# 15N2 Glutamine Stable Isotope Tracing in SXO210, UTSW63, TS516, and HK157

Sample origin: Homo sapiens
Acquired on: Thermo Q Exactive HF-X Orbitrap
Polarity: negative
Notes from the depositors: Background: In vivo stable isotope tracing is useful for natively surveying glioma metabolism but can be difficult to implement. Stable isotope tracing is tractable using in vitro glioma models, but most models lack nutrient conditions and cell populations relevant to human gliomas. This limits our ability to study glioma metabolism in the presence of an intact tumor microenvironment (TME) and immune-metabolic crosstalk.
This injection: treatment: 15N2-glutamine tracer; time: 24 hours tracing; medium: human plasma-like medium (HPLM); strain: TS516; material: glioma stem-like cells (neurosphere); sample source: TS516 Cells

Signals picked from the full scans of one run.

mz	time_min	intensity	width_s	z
367.046	3.23	4.8e4	105	-
109.026	3.23	4.3e4	12	-
143.991	3.23	4.1e4	70	-
90.010	3.23	3.9e4	26	-
240.904	3.23	3.5e4	21	-
160.935	3.23	3.5e4	16	-
112.051	3.23	3.4e4	19	-
124.973	3.25	2.2e5	6	-
196.065	3.25	1.8e5	21	-
168.949	3.25	1.5e5	6	-
168.913	3.25	8.7e4	86	-
174.509	3.25	6.0e4	28	-
310.902	3.25	4.6e4	46	-
171.031	3.25	3.5e4	7	-
232.924	3.27	2.6e5	50	-
293.175	3.27	1.7e5	83	-
194.940	3.27	1.1e5	74	-
172.929	3.27	1.1e5	90	-
214.939	3.27	9.4e4	84	-
178.963	3.27	5.9e4	40	-
180.952	3.27	5.7e4	43	-
185.947	3.27	4.5e4	95	-
223.919	3.27	3.7e4	55	-
250.906	3.27	3.5e4	18	-
168.987	3.29	2.5e5	11	-
255.135	3.29	2.2e5	43	-
360.239	3.29	1.3e5	38	-
194.937	3.29	8.9e4	97	-
309.170	3.29	7.8e4	32	-
236.105	3.29	5.6e4	35	-
150.989	3.29	5.5e4	34	-
214.027	3.29	4.6e4	73	-
103.040	3.29	3.6e4	8	-
96.977	3.31	2.8e5	47	-
198.954	3.31	1.3e5	89	-
134.996	3.31	8.6e4	63	-
124.991	3.31	6.8e4	9	-
223.031	3.31	6.3e4	19	-
161.018	3.31	4.9e4	29	-
271.105	3.31	4.7e4	16	-
